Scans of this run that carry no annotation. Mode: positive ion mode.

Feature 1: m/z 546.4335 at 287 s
LARGE (above 25% of base peak):
300.291,337.105
SMALL (below 25%):
101.059,111.081,181.140,217.100,227.119,233.086,234.072,261.116,301.295,335.093,335.211,337.230,338.111,387.200,395.108,529.316

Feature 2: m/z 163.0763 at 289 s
LARGE (above 25% of base peak):
105.035,163.078
SMALL (below 25%):
105.013,107.072,148.110

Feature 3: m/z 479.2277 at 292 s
LARGE (above 25% of base peak):
233.080
SMALL (below 25%):
103.049,143.092,164.082,173.095,197.057,205.088,222.168,233.017,234.083,265.120,267.160,269.131,276.114,324.228,335.161,431.243,477.281

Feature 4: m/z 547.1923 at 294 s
LARGE (above 25% of base peak):
233.079,337.104
SMALL (below 25%):
111.082,125.087,167.116,234.085,261.101,300.293,307.190,311.212,323.156,337.042,337.198,337.240,338.115,338.178,545.310,545.361

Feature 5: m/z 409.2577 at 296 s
LARGE (above 25% of base peak):
409.256
SMALL (below 25%):
93.066,108.040,119.083,126.054,143.102,149.058,161.095,162.097,234.073,256.031,269.140,315.061,319.153,349.162,349.203,407.203,407.244

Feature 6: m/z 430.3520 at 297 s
LARGE (above 25% of base peak):
261.104,412.353,430.350
SMALL (below 25%):
171.107,191.102,228.147,229.129,233.076,291.147,301.089,323.137,323.262,332.688,339.225,374.305,412.283,413.248,413.318

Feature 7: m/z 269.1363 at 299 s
LARGE (above 25% of base peak):
269.139
SMALL (below 25%):
95.083,99.084,123.046,149.062,151.118,163.021,167.114,173.113,189.106,197.080,203.191,216.101,250.172,252.207,267.135,267.158,267.192

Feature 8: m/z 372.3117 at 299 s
LARGE (above 25% of base peak):
370.333,372.310
SMALL (below 25%):
90.060,133.105,166.026,167.141,169.086,170.188,181.137,183.115,193.057,235.115,247.058,251.074,280.233,293.213,355.189,370.265

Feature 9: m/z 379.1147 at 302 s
LARGE (above 25% of base peak):
379.116
SMALL (below 25%):
91.055,99.055,101.022,143.103,149.064,167.109,195.128,202.124,209.148,220.134,224.091,240.120,275.196,315.228,376.224,377.125,377.230

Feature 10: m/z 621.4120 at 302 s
LARGE (above 25% of base peak):
621.419
SMALL (below 25%):
193.082,203.139,261.107,274.936,307.095,307.191,308.083,308.187,337.093,338.099,379.132,381.116,393.092,402.202,618.358,619.303,619.367

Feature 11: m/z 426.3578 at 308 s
LARGE (above 25% of base peak):
426.354
SMALL (below 25%):
123.111,126.095,127.036,127.079,144.106,145.093,179.106,181.994,207.132,241.156,261.113,286.172,291.207,299.142,407.192,409.254,410.361

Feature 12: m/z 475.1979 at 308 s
LARGE (above 25% of base peak):
149.027,163.071,355.166,475.205
SMALL (below 25%):
105.038,117.087,207.073,233.085,237.079,243.100,261.112,263.118,267.154,291.148,455.156,459.347,473.250,473.309

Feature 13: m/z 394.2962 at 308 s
LARGE (above 25% of base peak):
394.296
SMALL (below 25%):
112.039,123.038,139.065,148.126,196.151,207.100,209.129,217.074,227.117,246.137,265.154,305.161,354.208,355.148,357.199,377.234,392.249

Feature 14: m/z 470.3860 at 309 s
LARGE (above 25% of base peak):
170.120,188.125,261.113,470.385
SMALL (below 25%):
109.100,122.075,133.105,171.123,189.132,223.118,233.078,261.052,262.115,295.228,436.263,451.227,455.194,468.327

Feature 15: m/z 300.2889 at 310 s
LARGE (above 25% of base peak):
300.286
SMALL (below 25%):
97.066,107.089,133.103,149.126,182.120,187.064,193.164,197.119,214.167,247.232,265.160,265.188,265.225,273.036,280.232,281.215,295.086

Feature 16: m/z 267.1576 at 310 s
LARGE (above 25% of base peak):
267.155
SMALL (below 25%):
95.081,97.096,125.080,133.088,139.115,164.086,169.085,188.077,205.187,219.028,226.054,233.183,249.166,250.167,251.203,252.001,265.146

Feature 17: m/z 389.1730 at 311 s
LARGE (above 25% of base peak):
341.142,389.172
SMALL (below 25%):
111.110,149.024,153.096,161.050,163.091,189.099,194.921,205.091,207.140,237.141,295.224,302.195,341.082,341.129,359.128,387.125

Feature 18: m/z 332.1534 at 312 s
LARGE (above 25% of base peak):
149.061,150.059,279.232
SMALL (below 25%):
105.037,123.044,137.058,137.115,173.082,202.151,219.024,225.044,239.172,251.189,259.103,277.191,278.189,279.193,295.227

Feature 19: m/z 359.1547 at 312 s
LARGE (above 25% of base peak):
163.076,179.071,357.222
SMALL (below 25%):
121.033,137.075,139.091,143.109,149.043,162.097,164.076,167.105,175.078,179.044,183.136,222.152,323.219,341.201,359.152

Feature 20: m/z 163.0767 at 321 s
LARGE (above 25% of base peak):
105.031,163.078
SMALL (below 25%):
106.038,134.088

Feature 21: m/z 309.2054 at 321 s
LARGE (above 25% of base peak):
95.089,143.104,177.086,193.120,207.142,265.211,291.182,292.168,293.203,307.159,307.192,309.202
SMALL (below 25%):
169.122,179.116,183.139,191.121,224.982,289.214

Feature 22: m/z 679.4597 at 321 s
LARGE (above 25% of base peak):
337.107,365.134,366.140,679.455
SMALL (below 25%):
335.220,336.222,338.112,363.123,365.073,365.188,365.230,366.063,366.220,367.148,367.202,368.216,677.344,677.396

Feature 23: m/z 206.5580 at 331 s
LARGE (above 25% of base peak):
105.016,105.034
SMALL (below 25%):
120.084,160.974,164.085,169.129,204.971

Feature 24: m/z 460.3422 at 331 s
LARGE (above 25% of base peak):
460.342
SMALL (below 25%):
83.050,123.080,149.050,160.082,161.058,162.062,163.064,178.088,179.075,179.098,181.097,263.243,271.105,282.207,336.267,441.286,445.163

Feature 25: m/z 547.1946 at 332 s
LARGE (above 25% of base peak):
337.104
SMALL (below 25%):
99.087,147.039,161.084,233.075,272.180,319.157,325.185,337.004,337.034,337.180,338.109,345.183,397.740,461.275,545.146,545.183,545.297

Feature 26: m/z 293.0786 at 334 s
LARGE (above 25% of base peak):
293.079
SMALL (below 25%):
93.077,101.099,123.051,149.058,188.150,210.130,221.149,223.122,229.194,267.048,273.184,275.151,275.199,277.192,277.210,281.896,291.197

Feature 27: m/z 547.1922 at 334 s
LARGE (above 25% of base peak):
337.104,338.109
SMALL (below 25%):
155.092,181.086,233.030,233.078,337.010,337.232,339.111,339.252,353.107,400.694,403.200,469.308,544.303,545.167,545.316,545.374

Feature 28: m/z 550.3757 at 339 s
LARGE (above 25% of base peak):
337.106,550.374
SMALL (below 25%):
105.036,149.061,162.055,180.081,206.088,211.091,233.083,234.088,253.138,268.120,319.222,337.226,338.066,338.103,365.117,547.350

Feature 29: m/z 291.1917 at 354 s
LARGE (above 25% of base peak):
149.068,152.995,161.134,193.168,203.077,221.153,233.772,237.225,241.011,245.171,260.972,263.189,272.226,273.151,273.259,274.204,275.252,289.207

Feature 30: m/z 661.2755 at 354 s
LARGE (above 25% of base peak):
337.102,347.160,365.138
SMALL (below 25%):
203.129,211.157,261.102,291.093,335.210,338.112,338.126,345.162,345.188,348.166,349.147,366.133,419.207,659.337,659.402

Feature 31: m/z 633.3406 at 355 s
LARGE (above 25% of base peak):
337.107,365.136
SMALL (below 25%):
177.115,293.184,317.180,317.198,337.051,338.105,339.105,339.172,340.166,365.066,366.140,454.296,454.349,455.345,614.418,631.224

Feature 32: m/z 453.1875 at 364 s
LARGE (above 25% of base peak):
453.191
SMALL (below 25%):
125.097,133.106,163.052,163.118,169.107,229.119,233.148,239.150,256.169,283.161,311.194,317.187,331.097,331.146,332.160,450.209,451.289

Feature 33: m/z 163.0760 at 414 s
LARGE (above 25% of base peak):
105.033,163.078

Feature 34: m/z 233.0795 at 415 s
LARGE (above 25% of base peak):
233.079
SMALL (below 25%):
196.998

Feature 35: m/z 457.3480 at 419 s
LARGE (above 25% of base peak):
457.350
SMALL (below 25%):
107.089,111.119,121.069,135.112,183.112,211.208,263.246,285.189,287.289,298.270,333.109,389.175,421.358,437.362,439.333,455.296,455.344

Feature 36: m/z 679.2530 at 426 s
LARGE (above 25% of base peak):
337.108,365.137,677.479
SMALL (below 25%):
251.129,323.268,325.197,337.035,338.109,356.320,365.041,366.143,367.145,451.281,471.337,677.230,677.290,677.332,679.249

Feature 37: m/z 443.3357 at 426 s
LARGE (above 25% of base peak):
443.342
SMALL (below 25%):
109.109,123.118,143.101,179.068,225.060,233.081,259.029,281.142,287.103,299.145,355.215,387.174,389.164,427.283,428.351,434.299,441.312

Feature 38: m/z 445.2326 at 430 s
LARGE (above 25% of base peak):
443.338,445.233
SMALL (below 25%):
95.082,111.122,122.108,159.121,233.077,239.155,271.245,315.039,331.143,333.120,390.179,411.344,425.354,427.337,429.324,443.279

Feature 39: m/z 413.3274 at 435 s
LARGE (above 25% of base peak):
175.147,177.158,197.138,199.149,201.173,227.133,394.345,394.370,395.371,397.334,411.344
SMALL (below 25%):
147.121,152.116,187.156,213.124,239.183,278.220,395.293

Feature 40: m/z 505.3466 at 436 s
LARGE (above 25% of base peak):
505.352
SMALL (below 25%):
89.041,95.089,101.060,127.113,180.898,207.117,251.213,267.163,277.219,337.019,369.225,377.195,383.161,502.300,502.370,503.300,503.389

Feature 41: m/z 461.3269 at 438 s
LARGE (above 25% of base peak):
165.134,169.104,181.074,271.258,294.153,422.339,423.352,427.330,440.354,441.307,441.369,443.335,445.261,458.293,458.379,459.197,459.290,459.365

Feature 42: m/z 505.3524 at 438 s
LARGE (above 25% of base peak):
502.381,505.351
SMALL (below 25%):
101.976,156.119,165.080,183.072,217.199,253.135,265.134,281.247,345.174,405.206,421.306,427.273,467.321,502.303,503.316,503.376

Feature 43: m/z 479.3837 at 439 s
LARGE (above 25% of base peak):
97.065,128.153,135.083,139.076,177.109,177.142,229.191,242.267,283.178,285.186,338.262,439.353,443.342,444.344,461.365,477.238,477.313,477.354

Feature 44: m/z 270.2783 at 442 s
LARGE (above 25% of base peak):
270.281
SMALL (below 25%):
97.045,109.107,111.082,157.099,187.113,213.126

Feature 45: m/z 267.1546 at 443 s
LARGE (above 25% of base peak):
249.152,267.154
SMALL (below 25%):
100.032,137.124,183.099,195.057,209.218,244.013,249.131,250.131,251.957

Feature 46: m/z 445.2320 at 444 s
LARGE (above 25% of base peak):
443.329,445.230
SMALL (below 25%):
123.047,179.067,195.063,206.194,209.195,239.208,333.093,343.161,355.205,403.347,409.300,425.335,427.312,442.316,443.228,443.272

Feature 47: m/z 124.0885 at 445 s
LARGE (above 25% of base peak):
124.088
SMALL (below 25%):
117.938

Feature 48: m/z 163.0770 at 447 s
LARGE (above 25% of base peak):
105.005,105.035,163.081
SMALL (below 25%):
106.039,106.146

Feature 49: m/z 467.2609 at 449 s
LARGE (above 25% of base peak):
467.264
SMALL (below 25%):
154.111,165.157,176.153,177.168,180.104,185.093,196.143,213.118,263.241,265.185,275.206,294.214,295.286,413.320,423.293,447.349,452.215

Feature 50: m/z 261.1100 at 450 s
LARGE (above 25% of base peak):
261.109
SMALL (below 25%):
123.117,203.185,258.045,258.741

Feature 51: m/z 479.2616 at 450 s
LARGE (above 25% of base peak):
479.258
SMALL (below 25%):
103.034,205.080,237.099,289.166,311.051,337.106,367.132,395.329,401.339,423.105,423.198,423.335,445.408,461.273,463.366,463.811,477.323

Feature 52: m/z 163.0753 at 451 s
LARGE (above 25% of base peak):
105.035

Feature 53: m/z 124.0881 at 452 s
LARGE (above 25% of base peak):
124.086
SMALL (below 25%):
123.114,124.062,124.184

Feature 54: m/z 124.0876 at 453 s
LARGE (above 25% of base peak):
123.072,123.880,124.088

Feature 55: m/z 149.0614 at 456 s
LARGE (above 25% of base peak):
105.034,149.058
SMALL (below 25%):
146.040

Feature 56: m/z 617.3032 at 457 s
LARGE (above 25% of base peak):
617.305
SMALL (below 25%):
137.130,259.030,269.134,275.030,293.167,315.091,317.111,317.188,318.180,389.168,501.275,545.250,561.239,614.399,615.319,615.379,615.432

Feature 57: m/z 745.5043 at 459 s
LARGE (above 25% of base peak):
97.091,133.102,147.063,234.110,243.140,261.170,295.230,337.103,361.180,365.144,401.219,433.318,435.210,445.228,463.233,742.516,742.558,743.487

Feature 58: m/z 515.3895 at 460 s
LARGE (above 25% of base peak):
131.086,161.127,169.077,202.134,239.162,239.223,256.260,257.246,279.158,307.145,339.241,357.231,453.312,495.291,495.352,512.489,513.358,513.411

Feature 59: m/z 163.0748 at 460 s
LARGE (above 25% of base peak):
105.036,163.079
SMALL (below 25%):
106.041,128.031

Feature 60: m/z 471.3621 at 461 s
LARGE (above 25% of base peak):
471.362
SMALL (below 25%):
174.142,177.093,177.153,181.165,185.140,191.177,203.175,231.025,233.039,233.080,245.216,261.106,275.160,289.207,357.239,425.300,469.344

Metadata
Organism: Homo sapiens
MS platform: maXis
Extract: 80% methanol
Method: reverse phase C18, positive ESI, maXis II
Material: skin swab
Clinical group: deceased
Treatment: decomposition of donor body outdoors
Title: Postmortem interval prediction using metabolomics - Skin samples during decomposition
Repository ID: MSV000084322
